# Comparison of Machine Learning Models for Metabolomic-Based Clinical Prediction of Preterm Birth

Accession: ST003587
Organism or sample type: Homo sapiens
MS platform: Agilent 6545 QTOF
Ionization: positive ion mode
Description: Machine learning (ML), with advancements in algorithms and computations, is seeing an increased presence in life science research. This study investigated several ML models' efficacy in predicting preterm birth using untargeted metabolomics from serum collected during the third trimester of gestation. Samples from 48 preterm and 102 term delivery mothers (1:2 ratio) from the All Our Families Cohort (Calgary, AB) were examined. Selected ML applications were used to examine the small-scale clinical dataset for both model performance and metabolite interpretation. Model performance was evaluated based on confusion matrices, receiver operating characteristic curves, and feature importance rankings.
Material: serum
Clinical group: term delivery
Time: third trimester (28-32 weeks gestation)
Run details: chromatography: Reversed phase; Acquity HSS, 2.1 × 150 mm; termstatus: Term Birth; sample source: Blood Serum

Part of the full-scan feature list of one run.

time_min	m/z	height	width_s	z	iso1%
0.75	231.907	4.3e2	3	-	-
0.75	99.987	4.1e2	2	-	-
0.75	82.014	3.4e2	3	-	-
0.75	126.998	8.6e2	3	-	-
0.75	68.982	5.0e2	3	-	-
0.76	168.025	7.2e2	3	-	-
0.76	88.952	5.2e2	8	-	-
0.76	223.987	3.2e2	3	-	-
0.76	149.953	3.1e2	2	-	-
0.76	66.018	5.0e2	3	-	-
0.77	198.940	3.5e2	3	-	-
0.78	152.947	5.2e2	5	-	-
0.78	64.016	3.6e2	7	-	-
0.78	156.077	6.7e2	4	-	-
0.79	331.146	9.3e2	3	-	-
0.79	243.941	8.6e2	2	-	-
0.79	356.907	4.9e2	1	-	-
0.79	447.901	5.1e2	2	-	-
0.79	169.094	4.0e2	2	-	-
0.79	515.887	3.3e2	2	-	-
0.79	379.914	3.3e2	1	-	-
0.80	156.042	5.1e2	3	-	-
0.80	304.893	4.4e2	2	-	-
0.80	540.887	4.1e2	5	-	-
0.81	353.128	7.6e2	3	-	-
0.81	212.040	4.1e2	3	-	-
0.81	651.862	2.5e2	2	-	-
0.81	327.050	5.6e2	2	-	-
0.81	489.101	4.5e2	2	-	-
0.81	472.899	3.6e2	2	-	-
0.82	235.056	3.4e2	2	-	-
0.82	805.342	2.9e2	2	-	-
0.82	287.069	5.6e2	3	-	-
0.83	703.864	9.1e2	4	-	-
0.83	676.857	7.2e2	5	-	-
0.83	635.374	3.2e2	2	-	-
0.83	839.337	3.1e2	2	-	-
0.83	608.872	6.0e2	5	-	-
0.83	948.805	4.0e2	4	-	-
0.83	703.362	3.4e2	2	-	-
